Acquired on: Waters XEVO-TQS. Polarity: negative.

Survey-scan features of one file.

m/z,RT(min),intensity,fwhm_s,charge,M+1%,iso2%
166.514,9.06,9.7e5,34,-,-,-
259.151,9.06,8.0e5,21,-,-,-
201.022,9.06,6.7e5,24,-,-,-
132.966,9.06,6.7e5,21,-,-,-
118.689,9.06,6.5e5,24,-,-,-
220.804,9.06,6.1e5,40,-,-,-
195.132,9.11,2.7e6,11,-,-,-
233.096,9.11,1.8e6,13,-,-,-
208.960,9.11,8.2e5,24,-,-,-
256.975,9.11,8.1e5,24,-,-,-
197.244,9.11,7.5e5,26,-,-,-
78.866,9.11,6.0e5,21,-,-,-
117.153,9.15,2.9e6,34,-,-,-
167.090,9.15,2.0e6,13,-,-,-
216.642,9.15,1.6e6,16,-,-,-
233.224,9.15,1.3e6,21,-,-,-
195.196,9.20,2.9e6,21,-,-,-
117.089,9.20,2.7e6,21,-,-,-
154.734,9.20,2.1e6,24,-,-,-
194.619,9.20,2.1e6,21,-,-,-
140.841,9.20,1.5e6,11,-,-,-
194.363,9.20,8.4e5,32,-,-,-
292.953,9.20,6.8e5,47,-,-,-
194.940,9.24,1.7e6,21,-,-,-
336.868,9.24,1.7e6,32,-,-,-
154.798,9.24,1.6e6,24,-,-,-
174.773,9.24,1.1e6,24,-,-,-
282.902,9.24,4.9e5,21,-,-,-
166.898,9.28,1.8e6,26,-,-,-
208.768,9.28,1.5e6,21,-,-,-
220.868,9.28,1.2e6,34,-,-,-
165.170,9.28,9.6e5,18,-,-,-
172.980,9.33,3.7e6,79,-,-,-
154.606,9.33,1.8e6,32,-,-,-
336.100,9.33,6.2e5,21,-,-,-
61.835,9.33,5.6e5,24,-,-,-
61.963,9.33,4.6e5,21,-,-,-
95.064,9.37,3.8e6,11,-,-,-
94.872,9.37,2.2e6,18,-,-,-
216.707,9.37,1.8e6,21,-,-,-
232.775,9.37,1.8e6,34,-,-,-
336.676,9.37,1.4e6,37,-,-,-
141.289,9.37,9.7e5,32,-,-,-
82.772,9.37,6.7e5,21,-,-,-
336.420,9.42,1.6e6,11,-,-,-
174.709,9.42,1.5e6,21,-,-,-
209.088,9.42,1.4e6,26,-,-,-
175.093,9.42,1.3e6,37,-,-,-
166.578,9.42,7.7e5,16,-,-,-
118.753,9.42,6.7e5,53,-,-,-
168.691,9.42,6.4e5,21,-,-,-
221.124,9.42,5.4e5,21,-,-,-
255.566,9.42,4.2e5,26,-,-,-
59.402,9.46,4.3e5,40,-,-,-
195.068,9.50,2.2e6,21,-,-,-
336.996,9.50,1.7e6,24,-,-,-
216.771,9.50,1.5e6,13,-,-,-
337.316,9.50,1.0e6,29,-,-,-
337.252,9.50,8.4e5,45,-,-,-
96.665,9.50,7.4e5,34,-,-,-
274.580,9.50,6.7e5,18,-,-,-
387.120,9.50,4.5e5,21,-,-,-
117.217,9.55,2.9e6,21,-,-,-
117.345,9.55,2.2e6,18,-,-,-
167.282,9.55,1.4e6,18,-,-,-
216.899,9.59,2.6e6,16,-,-,-
116.640,9.59,1.8e6,11,-,-,-
336.612,9.59,1.7e6,18,-,-,-
337.124,9.59,1.4e6,18,-,-,-
232.647,9.59,1.4e6,26,-,-,-
255.438,9.59,1.1e6,16,-,-,-
292.889,9.59,1.0e6,29,-,-,-
96.921,9.59,4.8e5,16,-,-,-
232.967,9.64,1.9e6,24,-,-,-
194.363,9.64,1.3e6,16,-,-,-
233.224,9.64,9.9e5,26,-,-,-
174.581,9.64,9.1e5,32,-,-,-
156.783,9.64,8.0e5,32,-,-,-
65.805,9.64,6.6e5,63,-,-,-
154.862,9.68,1.5e6,18,-,-,-
127.076,9.68,6.0e5,32,-,-,-
115.104,9.68,4.7e5,37,-,-,-
154.478,9.72,1.3e6,16,-,-,-
195.324,9.72,8.9e5,45,-,-,-
137.064,9.72,5.0e5,29,-,-,-
284.502,9.72,3.4e5,11,-,-,-
155.118,9.77,1.7e6,11,-,-,-
154.990,9.77,1.7e6,16,-,-,-
167.026,9.77,1.6e6,29,-,-,-
196.988,9.77,1.1e6,21,-,-,-
155.246,9.77,9.0e5,34,-,-,-
337.188,9.77,8.5e5,50,-,-,-
272.787,9.77,6.9e5,26,-,-,-
305.180,9.77,5.4e5,26,-,-,-
82.772,9.77,4.6e5,16,-,-,-
154.606,9.81,1.9e6,21,-,-,-
196.540,9.81,1.4e6,21,-,-,-
157.231,9.81,1.1e6,16,-,-,-
95.320,9.81,1.1e6,11,-,-,-
173.236,9.86,2.5e6,16,-,-,-
196.732,9.86,1.1e6,21,-,-,-
196.092,9.86,7.1e5,18,-,-,-
61.899,9.86,6.8e5,32,-,-,-
172.852,9.90,3.8e6,16,-,-,-
154.734,9.90,1.5e6,18,-,-,-
140.969,9.90,1.3e6,18,-,-,-
233.288,9.90,1.1e6,37,-,-,-
175.157,9.90,9.6e5,21,-,-,-
173.364,9.90,8.0e5,32,-,-,-
304.988,9.90,7.4e5,47,-,-,-
254.926,9.90,5.8e5,18,-,-,-
233.031,9.94,2.2e6,11,-,-,-
94.488,9.94,2.1e6,29,-,-,-
119.073,9.94,1.8e6,16,-,-,-
232.903,9.94,1.7e6,21,-,-,-
232.455,9.94,1.4e6,40,-,-,-
336.676,9.94,1.3e6,16,-,-,-
232.519,9.94,1.1e6,24,-,-,-
336.484,9.94,1.1e6,26,-,-,-
196.796,9.94,1.0e6,69,-,-,-
174.005,9.94,1.0e6,11,-,-,-
117.409,9.94,9.6e5,29,-,-,-
292.633,9.94,8.1e5,29,-,-,-
132.966,9.94,5.3e5,21,-,-,-
336.740,9.99,2.1e6,18,-,-,-
167.154,9.99,1.6e6,29,-,-,-
119.009,9.99,1.2e6,11,-,-,-
196.604,9.99,1.1e6,13,-,-,-
209.024,9.99,9.1e5,42,-,-,-
173.941,9.99,6.9e5,24,-,-,-
117.217,10.03,2.9e6,13,-,-,-
167.026,10.03,2.0e6,24,-,-,-
166.642,10.03,1.4e6,37,-,-,-
232.711,10.03,1.2e6,32,-,-,-
273.811,10.03,8.6e5,40,-,-,-
293.209,10.03,8.2e5,13,-,-,-
174.517,10.03,7.2e5,24,-,-,-
292.825,10.03,6.8e5,24,-,-,-
336.548,10.07,1.8e6,18,-,-,-
167.218,10.07,1.2e6,58,-,-,-
65.933,10.07,8.5e5,26,-,-,-
118.625,10.07,7.6e5,24,-,-,-
118.753,10.07,6.9e5,13,-,-,-
194.684,10.12,1.8e6,21,-,-,-
166.706,10.12,1.5e6,26,-,-,-
258.831,10.12,9.8e5,18,-,-,-
119.265,10.12,9.1e5,18,-,-,-
196.860,10.12,6.1e5,21,-,-,-
157.167,10.12,4.8e5,21,-,-,-
276.692,10.12,4.8e5,24,-,-,-
117.089,10.16,2.9e6,45,-,-,-
95.000,10.16,2.9e6,58,-,-,-
195.132,10.16,2.7e6,18,-,-,-
195.068,10.16,2.5e6,40,-,-,-
195.196,10.16,2.0e6,18,-,-,-
141.289,10.16,1.0e6,16,-,-,-
174.133,10.16,8.9e5,11,-,-,-
97.113,10.16,8.3e5,40,-,-,-
258.639,10.16,7.3e5,26,-,-,-
121.122,10.16,7.1e5,18,-,-,-
95.897,10.16,6.0e5,24,-,-,-
156.079,10.16,5.3e5,18,-,-,-
116.961,10.21,2.9e6,16,-,-,-
116.704,10.21,2.0e6,55,-,-,-
116.833,10.21,1.9e6,21,-,-,-
274.900,10.21,6.6e5,16,-,-,-
226.758,10.21,4.8e5,40,-,-,-
314.078,10.21,3.9e5,16,-,-,-
94.616,10.25,2.9e6,13,-,-,-
94.872,10.25,2.9e6,42,-,-,-
196.924,10.25,9.7e5,11,-,-,-
255.054,10.25,8.7e5,24,-,-,-
154.478,10.25,8.1e5,18,-,-,-
159.088,10.25,7.1e5,21,-,-,-
196.028,10.25,5.7e5,18,-,-,-
257.295,10.25,5.5e5,29,-,-,-
131.238,10.25,3.4e5,11,-,-,-
172.724,10.29,4.0e6,11,-,-,-
173.172,10.29,3.7e6,24,-,-,-
197.244,10.29,1.4e6,42,-,-,-
216.514,10.29,1.3e6,32,-,-,-
175.029,10.29,1.2e6,24,-,-,-
116.448,10.29,1.1e6,18,-,-,-
173.236,10.34,4.3e6,21,-,-,-
173.044,10.34,3.9e6,21,-,-,-
154.862,10.34,1.9e6,29,-,-,-
174.709,10.34,1.6e6,34,-,-,-
174.901,10.34,1.5e6,32,-,-,-
232.775,10.34,1.4e6,29,-,-,-
208.960,10.34,1.1e6,34,-,-,-
118.945,10.34,9.0e5,21,-,-,-
140.585,10.34,8.2e5,69,-,-,-
156.719,10.34,6.8e5,34,-,-,-
174.069,10.34,6.5e5,32,-,-,-
259.151,10.34,5.7e5,16,-,-,-
254.734,10.34,5.4e5,16,-,-,-
167.923,10.34,4.6e5,16,-,-,-
217.091,10.38,1.8e6,24,-,-,-
254.926,10.38,1.5e6,13,-,-,-
95.320,10.38,1.3e6,24,-,-,-
232.583,10.38,1.2e6,90,-,-,-
118.881,10.38,9.0e5,32,-,-,-
292.825,10.38,8.3e5,32,-,-,-
172.788,10.43,3.9e6,24,-,-,-
117.153,10.43,3.4e6,26,-,-,-
117.345,10.43,1.4e6,32,-,-,-
156.975,10.43,8.0e5,63,-,-,-
94.744,10.47,3.8e6,16,-,-,-
94.552,10.47,2.5e6,13,-,-,-
155.182,10.47,1.8e6,32,-,-,-
155.246,10.47,1.3e6,21,-,-,-
217.347,10.47,6.1e5,26,-,-,-
254.798,10.47,5.9e5,24,-,-,-
94.936,10.51,3.2e6,18,-,-,-
119.009,10.51,1.6e6,13,-,-,-
195.324,10.51,1.1e6,32,-,-,-
96.985,10.51,9.0e5,26,-,-,-
336.612,10.51,6.8e5,32,-,-,-
119.265,10.51,5.8e5,32,-,-,-
120.994,10.51,4.7e5,32,-,-,-
61.643,10.51,4.1e5,24,-,-,-
116.833,10.56,2.5e6,29,-,-,-
95.256,10.56,2.3e6,32,-,-,-
336.804,10.56,2.2e6,13,-,-,-
141.225,10.56,1.7e6,32,-,-,-
141.161,10.56,1.7e6,18,-,-,-
197.308,10.56,4.4e5,21,-,-,-
154.734,10.60,2.3e6,11,-,-,-
119.201,10.60,8.2e5,50,-,-,-
97.177,10.60,7.6e5,21,-,-,-
72.848,10.60,5.8e5,21,-,-,-
140.841,10.65,2.6e6,16,-,-,-
116.769,10.65,1.9e6,24,-,-,-
154.670,10.65,1.6e6,21,-,-,-
141.289,10.65,1.4e6,18,-,-,-
293.081,10.65,9.0e5,42,-,-,-
336.356,10.65,7.0e5,29,-,-,-
293.145,10.65,3.7e5,16,-,-,-
172.660,10.69,3.4e6,21,-,-,-
173.108,10.69,3.1e6,50,-,-,-
337.060,10.69,1.7e6,13,-,-,-
95.320,10.69,1.6e6,13,-,-,-
216.835,10.69,1.6e6,13,-,-,-
336.420,10.69,1.2e6,37,-,-,-
173.364,10.69,1.1e6,32,-,-,-
336.548,10.69,1.1e6,34,-,-,-
118.689,10.69,8.7e5,8,-,-,-
234.952,10.69,8.1e5,18,-,-,-
61.899,10.69,6.8e5,24,-,-,-
216.450,10.69,3.6e5,16,-,-,-
194.748,10.73,2.6e6,21,-,-,-
194.940,10.73,2.1e6,53,-,-,-
197.116,10.73,1.8e6,24,-,-,-
197.052,10.73,1.4e6,11,-,-,-
65.869,10.73,9.3e5,26,-,-,-
257.167,10.73,8.6e5,18,-,-,-
255.630,10.73,8.1e5,11,-,-,-
133.030,10.73,6.8e5,45,-,-,-
337.188,10.73,5.7e5,13,-,-,-
173.685,10.73,5.4e5,40,-,-,-
73.296,10.73,3.3e5,21,-,-,-
116.576,10.78,1.6e6,16,-,-,-
339.045,10.78,8.3e5,21,-,-,-
173.428,10.78,8.2e5,42,-,-,-
190.778,10.78,8.2e5,21,-,-,-
292.761,10.78,7.5e5,21,-,-,-
117.025,10.82,2.9e6,29,-,-,-
336.932,10.82,1.7e6,13,-,-,-
196.860,10.82,1.2e6,18,-,-,-
196.604,10.82,1.0e6,26,-,-,-
106.013,10.82,5.9e5,40,-,-,-
167.731,10.82,5.0e5,24,-,-,-
194.619,10.87,3.2e6,11,-,-,-
166.834,10.87,2.5e6,11,-,-,-
195.196,10.87,2.0e6,11,-,-,-
196.924,10.87,1.2e6,32,-,-,-
174.645,10.87,1.2e6,53,-,-,-
194.812,10.91,3.4e6,21,-,-,-
233.096,10.91,1.7e6,21,-,-,-
216.578,10.91,1.6e6,21,-,-,-
282.902,10.91,8.3e5,21,-,-,-
235.144,10.91,7.5e5,50,-,-,-
166.962,10.95,1.7e6,16,-,-,-
94.552,10.95,1.6e6,13,-,-,-
232.903,10.95,1.6e6,32,-,-,-
292.889,10.95,9.0e5,29,-,-,-
286.807,10.95,6.2e5,26,-,-,-
172.596,11.00,2.7e6,40,-,-,-
172.532,11.00,2.6e6,32,-,-,-
140.649,11.00,1.5e6,11,-,-,-
141.289,11.00,1.2e6,103,-,-,-
304.924,11.00,7.0e5,29,-,-,-
94.680,11.04,2.7e6,13,-,-,-
196.092,11.04,5.8e5,18,-,-,-
286.551,11.04,4.9e5,32,-,-,-
98.714,11.04,4.8e5,26,-,-,-
117.281,11.08,1.8e6,16,-,-,-
336.612,11.08,1.4e6,21,-,-,-
304.732,11.08,9.1e5,24,-,-,-
96.921,11.08,8.1e5,29,-,-,-
255.374,11.08,6.4e5,26,-,-,-
254.734,11.08,4.8e5,21,-,-,-
266.833,11.08,4.7e5,21,-,-,-
95.000,11.13,2.6e6,53,-,-,-
166.770,11.13,1.8e6,24,-,-,-
232.967,11.13,1.8e6,24,-,-,-
233.672,11.13,1.3e6,26,-,-,-
196.668,11.13,1.2e6,16,-,-,-
196.540,11.13,1.1e6,18,-,-,-
174.005,11.13,8.1e5,61,-,-,-
232.455,11.13,7.7e5,37,-,-,-
304.860,11.13,7.3e5,37,-,-,-
95.961,11.13,7.1e5,24,-,-,-
258.959,11.13,6.6e5,76,-,-,-
96.793,11.13,6.0e5,13,-,-,-
65.933,11.13,3.9e5,21,-,-,-
116.961,11.17,2.9e6,13,-,-,-
337.060,11.17,9.1e5,21,-,-,-
258.511,11.17,4.3e5,18,-,-,-
259.087,11.22,1.1e6,13,-,-,-
166.514,11.22,1.1e6,16,-,-,-
118.881,11.22,8.7e5,16,-,-,-
178.550,11.22,7.9e5,26,-,-,-
283.286,11.22,6.3e5,34,-,-,-
96.025,11.22,5.7e5,29,-,-,-
173.941,11.26,1.2e6,26,-,-,-
217.347,11.26,8.2e5,26,-,-,-
233.928,11.26,4.0e5,29,-,-,-
172.468,11.30,1.9e6,21,-,-,-
234.760,11.30,8.9e5,24,-,-,-
208.704,11.30,7.4e5,32,-,-,-
209.152,11.30,7.3e5,68,-,-,-
194.427,11.30,7.0e5,18,-,-,-
255.054,11.30,6.9e5,55,-,-,-
119.265,11.30,6.1e5,24,-,-,-
272.915,11.30,4.4e5,13,-,-,-
223.108,11.35,6.5e5,24,-,-,-
167.987,11.35,4.0e5,24,-,-,-
172.660,11.39,3.6e6,24,-,-,-
168.051,11.39,1.5e6,18,-,-,-
118.753,11.39,1.3e6,37,-,-,-
155.118,11.39,1.3e6,26,-,-,-
256.911,11.39,9.1e5,47,-,-,-
198.845,11.39,7.5e5,29,-,-,-
96.601,11.39,5.3e5,21,-,-,-
117.985,11.39,4.2e5,18,-,-,-
154.926,11.44,1.7e6,24,-,-,-
174.901,11.44,1.5e6,26,-,-,-
174.837,11.44,1.4e6,18,-,-,-
336.548,11.44,1.3e6,40,-,-,-
119.137,11.44,1.3e6,18,-,-,-
123.171,11.44,5.6e5,24,-,-,-
217.283,11.48,1.6e6,13,-,-,-
196.796,11.48,1.5e6,11,-,-,-
141.161,11.48,1.5e6,18,-,-,-
141.353,11.48,1.3e6,26,-,-,-
220.996,11.48,7.1e5,32,-,-,-
220.676,11.48,6.7e5,29,-,-,-
225.029,11.48,6.0e5,18,-,-,-
172.788,11.52,3.5e6,16,-,-,-
167.090,11.52,1.6e6,37,-,-,-
174.581,11.52,1.3e6,21,-,-,-
232.711,11.57,1.5e6,16,-,-,-
175.221,11.57,8.4e5,21,-,-,-
386.800,11.57,7.4e5,21,-,-,-
116.512,11.61,2.5e6,11,-,-,-
232.839,11.61,1.5e6,18,-,-,-
154.990,11.61,1.4e6,21,-,-,-
166.706,11.61,1.3e6,53,-,-,-
174.197,11.61,1.3e6,24,-,-,-
94.552,11.66,2.0e6,21,-,-,-
336.484,11.66,1.6e6,32,-,-,-
336.868,11.66,1.5e6,11,-,-,-
336.676,11.66,1.3e6,29,-,-,-
172.404,11.66,1.3e6,55,-,-,-
233.224,11.66,1.2e6,58,-,-,-
154.478,11.66,1.0e6,32,-,-,-
166.450,11.66,9.4e5,29,-,-,-
255.502,11.66,8.5e5,18,-,-,-
255.438,11.66,7.3e5,34,-,-,-
155.118,11.70,1.6e6,24,-,-,-
256.847,11.70,3.6e5,24,-,-,-
175.093,11.74,1.9e6,26,-,-,-
95.256,11.74,1.9e6,21,-,-,-
140.713,11.74,1.2e6,21,-,-,-
197.308,11.74,1.2e6,21,-,-,-
234.696,11.74,7.4e5,21,-,-,-
140.585,11.74,6.3e5,53,-,-,-
116.576,11.79,2.0e6,18,-,-,-
154.670,11.79,1.8e6,13,-,-,-
167.154,11.79,1.6e6,11,-,-,-
155.246,11.79,1.3e6,29,-,-,-
155.310,11.79,9.7e5,47,-,-,-
217.347,11.79,8.4e5,47,-,-,-
196.476,11.79,7.5e5,47,-,-,-
156.911,11.79,6.9e5,24,-,-,-
292.825,11.79,4.2e5,21,-,-,-
117.089,11.83,3.4e6,26,-,-,-
116.961,11.83,2.6e6,26,-,-,-
194.748,11.83,1.6e6,47,-,-,-
